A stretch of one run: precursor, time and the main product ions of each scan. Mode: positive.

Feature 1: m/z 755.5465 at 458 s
125.000, 73; 146.980, 96
184.040, 68; 184.074, 999
184.106, 128; 185.078, 71
186.078, 81; 208.854, 80
230.146, 97; 321.198, 71
335.257, 76; 339.283, 83
436.679, 71; 458.146, 89
478.327, 83; 479.332, 90
491.269, 86; 505.317, 73
542.280, 76; 573.492, 87
630.588, 76; 637.023, 99

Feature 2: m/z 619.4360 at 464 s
123.993, 257; 130.155, 313
135.065, 294; 186.958, 551
229.911, 271; 269.934, 275
291.937, 294; 345.969, 299
353.953, 280; 393.977, 999
413.980, 467; 415.973, 271
455.991, 336; 470.822, 261
475.990, 294; 476.056, 308
477.978, 430; 540.006, 854
540.860, 275; 541.012, 266
558.014, 275; 619.441, 439

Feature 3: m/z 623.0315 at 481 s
126.054, 226; 236.239, 237
269.934, 226; 275.152, 268
287.952, 222; 289.009, 222
311.946, 222; 329.963, 218
393.973, 253; 395.962, 264
414.949, 230; 415.979, 337
434.961, 222; 455.992, 322
457.015, 241; 477.989, 631
479.014, 230; 540.008, 999
541.006, 226; 558.024, 348
620.449, 230; 623.032, 976

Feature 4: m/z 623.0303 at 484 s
151.150, 278; 229.032, 331
247.928, 305; 254.247, 406
261.146, 294; 264.269, 347
290.918, 315; 336.288, 321
350.699, 363; 395.487, 289
404.919, 283; 415.974, 630
430.087, 347; 456.021, 358
475.995, 769; 477.986, 438
514.668, 299; 540.011, 956
541.011, 609; 558.009, 502
569.323, 337; 623.028, 999

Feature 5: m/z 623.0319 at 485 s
95.082, 158; 167.813, 185
222.877, 172; 228.972, 177
290.921, 155; 325.656, 147
331.949, 351; 334.988, 182
389.175, 163; 393.976, 256
415.966, 223; 432.187, 169
457.977, 155; 475.982, 166
476.023, 147; 476.077, 158
477.987, 626; 540.007, 999
557.020, 150; 558.014, 310
560.003, 163; 623.030, 507

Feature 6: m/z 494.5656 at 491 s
158.033, 185; 185.022, 85
240.227, 108; 242.283, 90
243.256, 72; 270.306, 108
270.865, 146; 277.166, 67
285.720, 83; 285.743, 83
307.113, 106; 308.005, 72
349.264, 119; 363.169, 79
365.178, 126; 392.311, 101
413.262, 74; 438.329, 77
449.318, 169; 475.280, 110
491.303, 70; 494.563, 999

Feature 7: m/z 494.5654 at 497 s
94.069, 97; 176.062, 72
184.070, 197; 230.907, 77
243.287, 84; 251.046, 100
251.302, 86; 253.054, 102
270.064, 74; 270.280, 107
270.309, 91; 271.281, 75
286.867, 79; 307.106, 98
354.784, 93; 363.173, 198
364.177, 82; 379.360, 93
407.792, 74; 425.166, 77
441.222, 79; 494.565, 999

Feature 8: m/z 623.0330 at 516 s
142.844, 261; 184.072, 253
226.976, 233; 264.270, 295
265.268, 272; 269.245, 218
291.108, 233; 308.955, 276
310.926, 288; 329.964, 323
331.950, 276; 350.949, 393
367.263, 257; 395.219, 214
416.960, 358; 431.209, 214
475.991, 210; 477.989, 295
535.414, 249; 540.011, 999
603.023, 225; 623.025, 397

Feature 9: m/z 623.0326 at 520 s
98.103, 384; 249.905, 384
250.908, 352; 264.271, 807
271.936, 397; 282.280, 461
290.932, 487; 329.969, 333
390.711, 327; 393.968, 339
394.966, 327; 450.351, 410
453.423, 327; 455.999, 365
477.988, 704; 479.968, 384
540.009, 807; 542.003, 391
558.015, 653; 565.951, 570
619.371, 378; 623.041, 999

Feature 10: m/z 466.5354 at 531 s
83.096, 115; 89.063, 86
109.103, 109; 193.998, 115
204.030, 79; 212.197, 71
216.054, 88; 233.163, 117
239.147, 96; 242.281, 100
257.051, 77; 266.285, 96
285.272, 90; 369.040, 48
413.509, 75; 450.511, 98
466.534, 999

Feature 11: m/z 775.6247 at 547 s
117.089, 73; 138.055, 88
151.148, 80; 184.074, 999
185.076, 153; 193.198, 98
253.225, 86; 264.275, 76
354.275, 105; 387.276, 85
578.519, 89; 599.502, 80
603.540, 77; 632.567, 123
632.677, 110; 633.581, 147
695.518, 92; 699.503, 74
712.210, 92; 721.449, 94
726.487, 77; 775.632, 132

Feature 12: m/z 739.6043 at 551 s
97.102, 111; 100.990, 103
125.000, 116; 164.010, 175
184.073, 999; 185.073, 301
186.077, 258; 187.086, 115
263.231, 110; 264.239, 103
375.251, 103; 381.296, 698
382.298, 296; 385.236, 110
509.225, 111; 577.509, 173
599.500, 147; 601.516, 236
603.532, 277; 663.548, 103
698.514, 103; 724.141, 110

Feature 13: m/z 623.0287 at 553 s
97.111, 162; 99.994, 157
130.963, 157; 183.064, 146
242.286, 228; 251.062, 146
264.270, 999; 265.267, 272
268.984, 146; 274.930, 179
290.931, 182; 316.948, 151
340.361, 209; 351.956, 149
353.964, 146; 354.233, 146
413.977, 193; 455.989, 215
540.006, 570; 604.575, 149
621.436, 149; 623.030, 515

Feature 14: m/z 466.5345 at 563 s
85.098, 227; 112.126, 84
165.090, 85; 184.077, 142
202.104, 80; 203.052, 60
205.812, 42; 214.060, 80
214.249, 92; 217.949, 65
233.117, 53; 240.027, 77
240.267, 67; 242.285, 84
284.180, 87; 310.810, 99
338.234, 92; 438.321, 70
448.362, 89; 460.290, 45
466.534, 999

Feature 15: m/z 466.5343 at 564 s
81.072, 61; 89.059, 63
179.010, 82; 184.075, 116
184.890, 53; 185.125, 64
186.939, 55; 197.016, 55
201.074, 77; 210.042, 63
214.254, 71; 239.144, 89
241.987, 51; 242.288, 66
243.287, 61; 261.091, 68
284.824, 53; 318.142, 70
406.353, 50; 440.350, 66
464.304, 55; 466.534, 999

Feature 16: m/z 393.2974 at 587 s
112.985, 111; 121.028, 116
125.004, 95; 126.970, 90
149.025, 999; 150.025, 120
151.033, 179; 162.102, 58
184.079, 105; 227.057, 71
231.209, 91; 251.251, 51
265.267, 53; 295.188, 76
391.213, 61; 393.300, 113

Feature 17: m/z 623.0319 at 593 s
208.131, 232; 264.270, 714
265.272, 564; 270.323, 226
282.284, 421; 283.285, 209
351.954, 309; 371.982, 266
393.864, 216; 393.980, 266
395.974, 255; 455.985, 325
475.988, 548; 477.998, 368
479.007, 252; 532.332, 226
540.002, 634; 558.024, 362
604.454, 242; 620.378, 266
621.482, 229; 623.036, 999

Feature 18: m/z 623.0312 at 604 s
102.092, 157; 107.094, 184
186.146, 144; 199.066, 167
203.126, 149; 233.190, 147
252.268, 234; 264.269, 999
265.270, 294; 266.280, 152
393.976, 281; 395.965, 147
413.990, 304; 475.992, 149
477.990, 199; 512.681, 159
540.002, 359; 558.020, 286
561.359, 154; 620.364, 257
620.405, 162; 623.035, 583

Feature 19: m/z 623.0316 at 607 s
87.045, 273; 117.091, 350
188.956, 273; 199.195, 256
211.202, 325; 252.281, 355
264.271, 739; 265.272, 640
287.308, 261; 298.305, 256
332.953, 303; 393.969, 410
394.008, 307; 399.828, 278
475.986, 350; 477.982, 363
540.008, 739; 558.020, 423
619.365, 397; 619.404, 278
620.364, 286; 623.029, 999

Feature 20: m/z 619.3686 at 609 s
97.079, 295; 137.136, 382
179.143, 355; 264.271, 590
280.260, 366; 282.286, 300
302.819, 306; 333.963, 306
413.983, 306; 415.971, 360
435.152, 322; 455.993, 306
460.353, 535; 477.990, 682
490.292, 339; 493.996, 322
527.345, 306; 540.004, 999
558.012, 617; 602.057, 377
616.581, 568; 617.608, 295

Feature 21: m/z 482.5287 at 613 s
128.145, 160; 162.054, 137
182.084, 133; 215.190, 107
226.255, 113; 227.249, 105
242.296, 113; 242.841, 118
243.281, 128; 254.285, 208
255.228, 126; 255.280, 120
256.262, 208; 282.320, 210
283.313, 130; 284.270, 128
375.352, 124; 424.192, 122
436.492, 122; 441.289, 143
480.549, 742; 482.529, 999

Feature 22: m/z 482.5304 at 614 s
80.947, 90; 155.143, 92
212.232, 87; 221.097, 95
228.233, 87; 231.273, 97
238.247, 104; 248.985, 100
254.289, 169; 282.313, 110
283.266, 100; 283.311, 94
296.331, 120; 300.772, 90
336.861, 97; 363.964, 90
395.333, 107; 442.299, 92
465.511, 162; 479.885, 100
480.546, 999; 482.531, 645

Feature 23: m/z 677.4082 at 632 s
87.041, 163; 115.082, 112
203.120, 122; 242.061, 114
264.307, 136; 272.169, 114
273.062, 141; 296.060, 102
304.700, 126; 311.252, 122
311.290, 114; 390.369, 112
447.281, 126; 532.259, 153
537.504, 102; 614.563, 107
617.511, 114; 629.550, 107
631.398, 109; 662.607, 158
675.430, 146; 677.412, 999

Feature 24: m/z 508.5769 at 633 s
85.068, 88; 102.092, 93
111.116, 101; 125.131, 95
136.037, 88; 186.182, 102
240.264, 109; 254.286, 69
256.172, 75; 256.258, 102
282.312, 71; 283.323, 80
284.341, 84; 286.305, 97
290.796, 82; 441.678, 83
443.150, 76; 445.656, 71
466.709, 69; 506.283, 78
506.550, 121; 508.579, 999

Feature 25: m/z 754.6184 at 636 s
70.996, 40; 124.998, 42
146.979, 41; 152.157, 45
181.047, 46; 184.074, 999
201.128, 43; 203.123, 47
207.062, 41; 240.268, 44
253.071, 238; 254.071, 73
255.070, 52; 261.172, 82
271.081, 44; 522.449, 41
587.282, 41; 617.504, 41
619.539, 48; 632.402, 45
695.530, 43; 709.396, 43

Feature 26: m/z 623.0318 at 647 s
115.078, 415; 141.058, 481
236.241, 307; 250.244, 307
264.269, 542; 282.140, 283
282.285, 590; 284.180, 295
293.201, 451; 325.305, 385
325.330, 355; 367.080, 301
411.994, 301; 418.788, 367
522.549, 295; 562.886, 325
605.623, 470; 619.363, 367
620.355, 758; 620.531, 464
621.365, 343; 623.035, 999

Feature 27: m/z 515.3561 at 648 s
80.023, 172; 179.884, 151
184.888, 153; 257.271, 144
264.853, 125; 279.093, 153
283.266, 137; 300.799, 122
318.792, 177; 336.791, 139
336.804, 120; 338.801, 115
378.231, 141; 399.800, 115
408.795, 134; 421.204, 134
454.376, 156; 495.495, 132
498.473, 153; 512.510, 153
513.406, 185; 515.355, 999

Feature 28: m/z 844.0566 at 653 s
87.043, 583; 145.087, 184
146.093, 190; 200.123, 634
203.131, 317; 205.125, 173
206.137, 178; 229.139, 578
258.161, 218; 261.167, 252
291.223, 184; 319.211, 187
418.284, 190; 475.282, 232
723.484, 181; 757.035, 175
779.476, 190; 824.687, 187
841.079, 535; 841.579, 187
842.088, 311; 844.053, 999

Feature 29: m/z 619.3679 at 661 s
206.911, 166; 246.975, 138
264.267, 390; 265.271, 308
285.317, 172; 295.274, 147
329.246, 181; 377.203, 141
390.970, 147; 436.139, 169
457.989, 150; 494.005, 161
537.426, 158; 540.007, 192
541.013, 166; 561.402, 158
574.368, 141; 600.603, 150
615.594, 175; 616.586, 344
617.776, 189; 619.370, 999

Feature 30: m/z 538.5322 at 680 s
99.878, 180; 216.923, 125
254.291, 132; 256.258, 162
281.292, 298; 282.202, 125
282.278, 999; 283.283, 266
284.293, 199; 285.296, 119
299.309, 125; 310.318, 121
336.808, 115; 366.207, 115
397.802, 125; 471.790, 156
490.536, 123; 500.385, 117
519.525, 121; 536.472, 128
536.580, 459; 536.609, 413

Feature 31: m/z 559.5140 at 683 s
87.047, 209; 90.975, 88
101.076, 144; 107.090, 155
141.164, 123; 165.930, 155
183.988, 159; 213.153, 139
225.039, 119; 229.212, 110
233.080, 105; 236.128, 101
273.991, 159; 322.802, 88
419.792, 115; 462.973, 92
515.329, 135; 556.593, 94
557.267, 90; 557.436, 135
557.572, 207; 559.514, 999

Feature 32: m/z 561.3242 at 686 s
107.964, 125; 139.967, 125
165.013, 111; 198.862, 109
202.096, 185; 215.047, 175
225.102, 180; 242.927, 116
282.274, 218; 292.966, 116
310.310, 215; 319.185, 111
330.840, 154; 359.257, 109
390.852, 121; 479.928, 128
492.349, 135; 515.319, 215
516.331, 213; 559.377, 452
559.517, 504; 561.324, 999

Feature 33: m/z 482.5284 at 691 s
119.087, 110; 125.058, 81
227.255, 86; 228.237, 98
231.082, 96; 242.288, 100
255.294, 86; 256.294, 82
258.317, 82; 282.318, 93
297.337, 82; 298.305, 122
298.353, 93; 346.979, 86
381.442, 82; 401.164, 108
464.523, 158; 465.534, 103
480.072, 89; 480.515, 316
480.547, 453; 482.525, 999

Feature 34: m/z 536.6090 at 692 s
85.963, 106; 95.094, 114
107.968, 108; 110.102, 126
208.903, 142; 248.944, 112
254.279, 116; 264.269, 118
265.266, 110; 282.278, 999
283.286, 185; 284.306, 199
285.293, 102; 287.834, 142
293.143, 136; 299.309, 233
300.306, 150; 381.799, 116
478.566, 100; 489.803, 112
533.543, 110; 536.611, 552

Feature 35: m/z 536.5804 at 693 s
107.088, 116; 176.060, 130
184.888, 121; 213.061, 139
217.805, 130; 256.265, 217
264.270, 177; 281.292, 293
282.281, 999; 283.279, 123
289.773, 143; 299.304, 195
301.315, 128; 302.311, 132
318.787, 116; 381.792, 119
393.182, 125; 397.807, 119
406.794, 119; 472.783, 123
533.337, 125; 534.598, 188

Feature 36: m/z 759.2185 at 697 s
86.100, 63; 167.053, 63
184.073, 999; 185.075, 165
215.146, 67; 221.082, 153
222.082, 63; 239.099, 78
281.054, 115; 285.016, 72
295.106, 78; 299.061, 336
300.061, 63; 344.963, 62
355.071, 178; 359.026, 79
415.035, 99; 416.036, 62
429.082, 89; 430.084, 78
503.105, 81; 505.112, 63

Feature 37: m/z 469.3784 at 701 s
82.948, 455; 153.053, 319
156.137, 331; 176.070, 242
184.890, 355; 190.895, 284
217.084, 408; 233.151, 343
240.267, 236; 241.897, 343
247.729, 219; 311.294, 236
336.802, 260; 340.203, 331
346.991, 343; 355.143, 355
356.332, 260; 425.320, 266
428.221, 248; 428.913, 219
466.538, 987; 467.537, 999

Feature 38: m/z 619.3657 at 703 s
97.099, 120; 113.137, 131
157.122, 174; 200.953, 160
233.175, 134; 256.261, 120
264.270, 138; 265.064, 127
309.291, 134; 351.966, 143
391.969, 152; 415.297, 134
447.306, 164; 455.983, 127
475.995, 129; 493.991, 122
496.012, 122; 537.818, 131
540.007, 267; 559.379, 120
617.291, 138; 619.367, 999

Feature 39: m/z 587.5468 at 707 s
211.208, 113; 226.949, 95
238.839, 127; 247.084, 100
258.145, 84; 283.259, 131
284.817, 138; 303.040, 120
304.117, 100; 359.189, 111
367.037, 82; 393.970, 95
401.216, 97; 438.225, 95
486.868, 106; 500.395, 102
507.970, 120; 557.367, 82
572.543, 111; 584.390, 111
584.635, 79; 587.545, 999

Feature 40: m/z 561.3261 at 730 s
71.080, 98; 102.969, 105
135.005, 160; 158.961, 113
161.925, 111; 173.084, 98
176.070, 137; 222.079, 124
282.270, 154; 310.312, 188
334.315, 137; 349.858, 126
379.201, 149; 400.241, 98
421.489, 113; 474.504, 105
515.324, 205; 544.536, 102
559.381, 719; 559.462, 207
559.515, 446; 561.323, 999

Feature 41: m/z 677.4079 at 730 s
106.967, 133; 118.095, 113
176.065, 109; 206.911, 109
229.185, 133; 264.265, 143
266.278, 126; 283.065, 121
292.304, 168; 341.242, 143
343.784, 126; 411.046, 121
448.012, 109; 605.079, 118
608.021, 126; 617.508, 106
658.652, 128; 661.646, 118
663.456, 133; 675.473, 121
675.614, 207; 677.401, 999

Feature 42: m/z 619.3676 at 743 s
63.951, 151; 167.935, 169
222.978, 178; 264.267, 169
282.320, 160; 324.102, 154
357.147, 175; 373.968, 201
375.137, 204; 413.972, 157
443.075, 163; 473.190, 163
494.969, 157; 540.005, 154
540.066, 178; 546.901, 160
558.008, 178; 560.922, 160
560.979, 154; 568.068, 175
573.359, 169; 619.370, 999

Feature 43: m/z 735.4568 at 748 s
87.047, 154; 88.046, 257
90.976, 130; 144.139, 107
184.075, 486; 185.075, 118
234.885, 124; 244.166, 150
275.159, 118; 280.287, 118
300.969, 167; 309.190, 111
522.123, 107; 539.069, 109
573.411, 113; 591.511, 109
619.517, 120; 650.958, 120
690.476, 109; 731.588, 156
733.499, 152; 735.453, 999

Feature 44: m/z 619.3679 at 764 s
117.091, 114; 163.000, 130
216.929, 110; 267.952, 169
268.304, 116; 282.282, 155
284.355, 194; 290.925, 146
336.176, 135; 491.323, 116
523.432, 123; 540.009, 274
541.009, 146; 558.007, 125
573.355, 150; 573.401, 119
594.895, 116; 616.585, 271
616.630, 135; 617.422, 121
617.582, 146; 619.367, 999

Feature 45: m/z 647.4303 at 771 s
87.050, 67; 115.088, 70
121.098, 66; 192.892, 76
216.876, 52; 228.035, 79
242.280, 52; 252.267, 239
253.276, 52; 262.249, 61
264.268, 999; 265.272, 172
267.308, 66; 282.279, 182
283.284, 93; 292.306, 73
408.383, 76; 480.011, 55
587.548, 56; 623.342, 54
644.595, 57; 647.435, 373

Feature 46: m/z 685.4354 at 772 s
82.944, 44; 89.061, 46
118.057, 52; 165.092, 45
175.130, 51; 184.075, 43
203.126, 59; 300.289, 47
319.228, 60; 389.313, 50
426.976, 60; 450.997, 51
527.770, 43; 551.326, 61
553.330, 51; 587.388, 43
608.371, 50; 609.397, 66
629.062, 50; 640.506, 64
658.531, 58; 685.438, 999

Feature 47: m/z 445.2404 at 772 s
80.950, 137; 149.022, 130
162.049, 89; 182.125, 149
185.894, 190; 198.016, 118
222.972, 106; 227.879, 96
287.106, 111; 295.189, 137
298.192, 137; 341.194, 91
354.223, 94; 355.192, 91
387.190, 135; 399.232, 197
402.412, 166; 442.284, 116
443.142, 101; 443.301, 91
443.351, 82; 445.238, 999

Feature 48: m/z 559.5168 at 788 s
82.947, 179; 158.967, 151
171.068, 189; 175.038, 144
177.209, 164; 184.889, 255
205.110, 134; 225.114, 161
236.040, 184; 241.115, 151
291.189, 146; 298.345, 184
302.961, 144; 352.884, 169
457.236, 204; 490.524, 154
514.383, 139; 515.318, 192
515.613, 136; 516.315, 265
557.504, 139; 559.516, 999

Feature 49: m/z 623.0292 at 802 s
168.004, 141; 228.888, 161
263.952, 153; 272.950, 163
282.273, 148; 292.937, 131
318.678, 143; 359.167, 141
392.016, 143; 411.994, 151
458.044, 141; 475.992, 220
477.995, 448; 478.075, 131
481.288, 151; 523.527, 148
540.005, 490; 547.249, 148
558.026, 163; 558.096, 151
609.253, 156; 623.027, 999

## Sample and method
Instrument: maXis
Run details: run type: blank
Dataset: CF Strains ASM Media
